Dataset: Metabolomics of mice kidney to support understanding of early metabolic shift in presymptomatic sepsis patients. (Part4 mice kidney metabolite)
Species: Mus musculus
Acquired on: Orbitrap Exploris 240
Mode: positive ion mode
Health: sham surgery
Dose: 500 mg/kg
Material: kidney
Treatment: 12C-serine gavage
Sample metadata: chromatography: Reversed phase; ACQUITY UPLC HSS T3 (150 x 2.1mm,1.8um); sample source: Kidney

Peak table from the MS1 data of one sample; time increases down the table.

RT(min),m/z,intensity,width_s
5.17,362.156,2.4e5,3
5.17,357.250,2.1e5,2
5.17,465.957,1.8e5,3
5.18,499.288,1.6e6,3
5.18,90.055,7.5e5,3
5.18,291.049,5.2e5,3
5.18,184.060,4.6e5,3
5.18,114.055,4.3e5,3
5.18,159.028,3.9e5,3
5.18,444.261,3.9e5,3
5.18,203.103,2.4e5,2
5.18,253.093,2.4e5,2
5.20,253.118,1.2e6,3
5.20,487.299,1.1e6,3
5.20,243.183,9.2e5,3
5.20,485.359,4.3e5,3
5.20,345.213,3.6e5,3
5.20,236.128,2.8e5,10
5.20,334.690,2.5e5,3
5.20,182.081,1.9e5,3
5.20,271.093,1.9e5,3
5.21,400.201,1.7e6,3
5.21,99.044,4.9e5,3
5.21,308.159,2.8e5,3
5.21,289.176,2.6e5,3
5.21,375.188,2.2e5,3
5.21,799.395,2.2e5,3
5.21,287.171,2.2e5,3
5.21,254.161,1.7e5,3
5.22,359.240,9.3e5,3
5.22,244.191,8.1e5,3
5.23,310.140,1.3e6,3
5.23,208.133,1.1e6,6
5.23,486.304,3.1e5,3
5.23,276.144,3.1e5,4
5.23,366.686,2.5e5,3
5.23,243.655,2.4e5,3
5.23,644.300,2.2e5,3
5.23,293.113,1.8e5,3
5.24,86.096,1.0e6,3
5.24,211.105,6.5e5,3
5.24,389.251,2.7e5,3
5.25,311.119,1.6e6,3
5.25,152.057,1.2e6,3
5.25,72.081,9.4e5,3
5.25,424.199,6.7e5,3
5.25,289.137,4.8e5,3
5.25,560.304,4.0e5,3
5.25,144.066,4.0e5,3
5.25,69.033,3.8e5,3
5.25,268.104,2.8e5,3
5.25,549.617,1.9e5,3
5.25,290.086,1.7e5,3
5.26,283.129,6.1e5,3
5.26,553.298,5.5e5,3
5.26,357.213,4.6e5,4
5.26,120.065,4.5e5,4
5.26,212.103,3.6e5,3
5.26,201.123,2.2e5,4
5.28,260.161,5.8e5,3
5.28,365.222,5.6e5,3
5.28,241.116,5.1e5,3
5.28,282.143,3.2e5,3
5.28,171.113,2.6e5,3
5.28,165.031,2.3e5,8
5.28,276.172,2.2e5,3
5.29,260.197,1.5e6,3
5.29,285.156,9.4e5,3
5.29,245.100,5.0e5,22
5.30,253.118,1.3e6,3
5.30,346.197,6.7e5,3
5.30,240.102,2.0e5,3
5.30,578.628,1.8e5,3
5.30,333.192,1.8e5,3
5.31,235.111,1.5e6,3
5.31,533.236,5.9e5,3
5.31,580.349,5.0e5,3
5.31,365.128,4.8e5,3
5.31,387.235,3.6e5,3
5.31,201.073,3.3e5,3
5.31,132.102,3.0e5,3
5.31,488.283,2.9e5,3
5.31,387.272,2.5e5,3
5.31,87.044,2.1e5,3
5.31,544.346,1.9e5,3
5.32,239.137,6.6e5,3
5.32,402.246,5.4e5,3
5.32,433.302,2.3e5,3
5.32,320.175,2.2e5,3
5.32,328.198,2.0e5,3
5.33,302.196,1.3e6,3
5.33,192.138,8.6e5,5
5.33,501.231,4.5e5,3
5.33,262.165,3.6e5,3
5.34,297.108,4.7e5,3
5.34,323.039,3.8e5,3
5.34,437.214,2.3e5,3
5.34,389.252,2.2e5,3
5.34,434.730,1.9e5,3
5.34,345.225,1.9e5,3
5.34,359.229,1.8e5,3
5.34,389.204,1.7e5,3
5.36,201.123,1.1e6,3
5.36,294.145,9.3e5,3
5.36,470.309,5.8e5,3
5.36,311.124,3.4e5,3
5.36,373.256,3.2e5,3
5.36,130.086,3.1e5,3
5.36,293.113,3.0e5,3
5.36,581.252,2.1e5,3
5.36,378.213,2.1e5,3
5.36,429.264,1.7e5,3
5.37,279.134,6.2e5,3
5.37,441.251,5.2e5,3
5.37,321.706,5.2e5,3
5.37,276.181,4.4e5,3
5.37,352.198,3.7e5,3
5.37,362.211,2.1e5,3
5.37,477.612,1.8e5,3
5.38,136.062,1.2e6,3
5.38,118.086,1.0e6,33
5.38,303.145,1.0e6,3
5.38,421.193,7.4e5,3
5.38,225.073,5.1e5,3
5.38,172.097,4.9e5,3
5.38,373.220,4.4e5,3
5.38,190.107,3.8e5,3
5.38,591.655,3.5e5,3
5.38,250.144,3.1e5,6
5.38,424.741,2.8e5,3
5.38,443.175,2.8e5,3
5.38,444.244,1.9e5,3
5.39,150.055,1.5e6,3
5.39,183.076,1.0e6,3
5.39,230.139,9.6e5,3
5.39,182.081,4.8e5,3
5.39,151.061,4.4e5,3
5.39,332.171,2.7e5,3
5.39,81.033,2.2e5,3
5.39,337.080,2.1e5,3
5.39,376.197,1.9e5,3
5.39,272.161,1.7e5,3
5.40,294.181,1.6e6,3
5.40,375.235,5.2e5,3
5.40,633.321,4.7e5,2
5.40,584.297,4.0e5,3
5.40,655.303,1.8e5,3
5.40,276.108,1.8e5,10
5.41,285.083,1.1e6,3
5.41,307.065,8.1e5,3
5.41,411.745,6.7e5,3
5.41,407.229,3.5e5,5
5.41,514.262,2.9e5,3
5.41,445.770,2.4e5,3
5.41,359.265,2.3e5,3
5.42,168.063,3.0e5,3
5.42,344.224,2.7e5,3
5.42,372.688,2.3e5,3
5.42,71.049,1.9e5,3
5.42,629.860,1.8e5,3
5.43,267.134,1.5e6,3
5.43,146.081,1.3e6,3
5.43,260.161,7.5e5,3
5.43,144.065,5.1e5,3
5.43,467.741,3.1e5,3
5.43,170.081,2.5e5,3
5.43,391.896,1.7e5,3
5.45,298.115,1.7e6,3
5.45,391.201,1.2e6,3
5.45,252.109,1.1e6,3
5.45,166.072,9.6e5,3
5.45,373.256,7.9e5,3
5.45,334.186,5.2e5,3
5.45,262.165,5.0e5,3
5.45,241.118,4.7e5,3
5.45,235.111,4.5e5,3
5.45,456.731,2.7e5,3
5.45,416.262,2.2e5,3
5.45,320.097,2.1e5,3
5.46,147.047,5.9e5,3
5.46,104.053,5.2e5,3
5.46,144.138,3.0e5,3
5.46,293.687,2.6e5,3
5.47,281.113,3.7e5,3
5.47,265.195,3.4e5,3
5.47,551.319,2.4e5,3
5.47,138.128,2.2e5,4
5.47,358.225,1.8e5,3
5.48,383.151,5.9e5,3
5.48,414.264,5.8e5,3
5.48,340.198,4.0e5,3
5.48,361.198,3.5e5,3
5.48,239.149,2.7e5,3
5.48,489.778,2.2e5,3
5.48,256.175,1.8e5,3
5.49,501.719,9.6e5,3
5.49,252.159,6.7e5,6
5.49,289.176,2.9e5,2
5.49,331.234,2.8e5,3
5.49,422.240,1.9e5,3
5.49,286.140,1.8e5,3
5.50,172.097,1.7e6,3
5.50,158.100,8.3e5,5
5.50,267.098,7.0e5,3
5.50,274.140,6.6e5,3
5.50,133.061,6.0e5,3
5.50,288.192,5.3e5,3
5.50,439.241,3.6e5,3
5.50,434.280,3.4e5,3
5.50,296.122,3.3e5,3
5.50,310.140,3.2e5,3
5.50,320.174,3.0e5,3
5.50,120.044,2.9e5,3
5.50,212.089,2.7e5,3
5.50,190.107,2.5e5,3
5.50,346.708,2.0e5,3
5.51,574.314,1.8e6,2
5.51,274.061,1.1e6,3
5.51,156.104,8.2e5,3
5.51,219.134,7.8e5,3
5.51,137.087,7.7e5,3
5.51,573.307,6.6e5,3
5.51,347.266,6.5e5,3
5.51,175.134,5.4e5,3
5.51,354.115,5.2e5,3
5.51,303.166,4.3e5,3
5.51,543.799,4.2e5,3
5.51,138.093,4.2e5,3
5.51,387.271,3.5e5,3
5.51,109.092,3.0e5,3
5.51,325.148,2.5e5,3
5.51,508.599,2.4e5,3
5.51,214.119,2.1e5,3
5.51,136.081,2.0e5,3
5.51,110.098,1.7e5,2
5.51,113.087,1.7e5,3
5.51,423.167,1.7e5,3
5.51,129.128,1.7e5,3
5.53,265.079,1.0e6,3
5.53,401.185,1.0e6,3
5.53,231.134,8.4e5,3
5.53,274.213,7.4e5,3
5.53,126.118,6.1e5,3
5.53,354.202,4.9e5,3
5.53,195.112,2.5e5,3
5.53,172.124,2.3e5,3
5.54,221.095,1.7e6,3
5.54,521.252,1.7e6,3
5.54,297.145,1.5e6,3
5.54,360.214,1.5e6,3
5.54,567.877,9.1e5,3
5.54,182.092,5.6e5,3
5.54,104.053,5.3e5,3
5.54,276.155,3.9e5,3
5.54,317.113,3.9e5,3
5.54,302.160,2.9e5,2
5.54,417.246,2.7e5,3
5.54,298.138,2.4e5,3
5.54,187.108,2.4e5,3
5.54,390.188,2.3e5,3
5.54,290.160,2.1e5,5
5.55,251.106,1.1e6,3
5.55,307.708,7.7e5,3
5.55,290.171,4.8e5,3
5.55,551.258,2.9e5,3
5.55,389.253,2.0e5,2
5.55,385.209,2.0e5,4
5.56,393.169,1.3e6,3
5.56,373.281,1.1e6,3
5.56,215.139,8.6e5,9
5.56,209.102,4.1e5,4
5.56,407.209,4.1e5,3
5.56,134.081,4.1e5,3
5.56,171.113,3.5e5,4
5.56,418.266,2.3e5,3
5.56,421.256,2.3e5,3
5.56,402.271,2.2e5,5
5.56,389.238,2.1e5,3
5.56,476.261,2.1e5,3
5.56,393.135,2.0e5,3
5.56,255.132,2.0e5,3
5.57,347.193,1.4e6,3
5.57,375.224,1.4e6,3
5.57,131.049,1.1e6,3
5.57,266.011,1.0e6,3
5.57,550.163,1.0e6,3
5.57,188.092,9.1e5,3
5.57,385.085,8.1e5,3
5.57,369.175,6.8e5,3
5.57,103.054,5.9e5,3
5.57,487.257,5.3e5,4
5.57,317.182,2.8e5,4
5.57,184.170,2.8e5,3
5.57,577.309,2.6e5,3
5.57,470.248,2.4e5,3
5.57,208.133,2.2e5,6
5.57,107.049,2.2e5,3
5.57,167.083,1.9e5,3
5.57,210.074,1.7e5,3
5.58,246.145,3.5e5,4
5.58,247.111,3.3e5,4
5.58,502.324,3.2e5,3
5.58,158.081,2.9e5,3
5.58,349.154,2.9e5,3
5.58,318.192,2.4e5,3
5.58,361.208,2.2e5,3
5.59,178.053,6.4e5,3
5.59,384.772,5.0e5,3
5.59,361.245,3.8e5,3
5.59,271.109,3.6e5,3
5.59,150.058,3.0e5,3
5.59,200.035,2.4e5,3
5.59,670.350,2.0e5,3
5.60,429.263,1.0e6,3
5.60,417.246,6.5e5,3
5.60,300.217,4.2e5,3
5.60,221.170,2.8e5,2
5.60,322.681,2.6e5,3
5.60,608.320,2.1e5,3
5.60,542.330,2.1e5,3
5.61,232.154,1.0e6,3
5.61,288.192,3.6e5,3
5.61,382.163,2.5e5,4
5.61,451.266,2.2e5,3
5.61,222.149,2.2e5,4
5.61,281.107,2.0e5,3
5.61,345.224,1.9e5,3
5.63,260.160,1.6e6,3
5.63,242.150,3.7e5,3
5.63,517.767,3.3e5,3
5.63,282.142,3.0e5,3
5.63,409.245,2.0e5,5
5.63,631.791,1.8e5,3
5.64,203.139,1.7e6,3
5.64,316.212,1.6e6,3
5.64,302.219,6.0e5,3
5.64,283.129,5.5e5,3
5.64,543.325,3.0e5,3
5.64,132.102,2.9e5,7
5.64,290.171,2.6e5,3
5.64,221.092,2.2e5,7
5.64,530.264,2.1e5,5
5.64,272.166,2.1e5,3
5.64,157.133,1.7e5,3
5.65,295.129,1.2e6,3
5.65,118.086,9.2e5,68
5.65,275.100,7.4e5,3
5.65,399.266,4.6e5,3
5.65,455.184,3.5e5,3
5.65,136.076,3.0e5,3
5.65,154.061,2.4e5,3
5.66,89.060,8.4e5,2
5.66,331.234,3.3e5,3
5.66,241.068,2.3e5,5
5.66,465.743,2.1e5,3
5.66,324.192,1.9e5,4
5.67,133.086,9.7e5,3
5.67,217.105,6.0e5,3
5.67,286.176,5.1e5,3
5.67,303.132,4.1e5,3
5.67,177.112,4.0e5,3
5.67,319.140,3.7e5,3
5.67,287.160,2.8e5,3
5.67,107.070,2.4e5,5
5.67,332.171,2.0e5,3
5.67,182.081,2.0e5,3
5.68,241.116,6.7e5,3
5.68,549.781,5.1e5,3
5.68,273.127,3.3e5,3
5.68,189.123,3.2e5,3
5.68,334.186,2.5e5,3
5.68,389.251,2.3e5,3
5.68,401.287,2.0e5,3
5.68,274.176,1.9e5,4
5.68,501.315,1.8e5,3
5.68,359.241,1.7e5,3
5.69,377.146,1.4e6,3
5.69,375.729,1.4e6,3
5.69,324.155,6.5e5,3
5.69,137.046,5.2e5,4
5.69,251.077,4.5e5,3
5.69,292.133,4.3e5,3
5.69,346.137,3.5e5,3
5.69,273.059,3.0e5,3
5.69,399.253,2.8e5,3
5.69,201.123,2.0e5,5
5.70,100.076,9.5e5,3
5.70,480.714,4.5e5,3
5.70,345.250,3.7e5,3
5.70,347.680,2.3e5,3
5.70,160.097,2.3e5,3
5.70,513.303,2.3e5,3
5.70,437.250,2.1e5,3
5.72,334.197,2.5e5,3
5.72,604.219,2.4e5,3
5.72,407.193,2.3e5,3
5.72,431.207,1.7e5,3
5.73,371.265,1.3e6,3
5.73,225.121,8.2e5,3
5.73,72.081,7.5e5,3
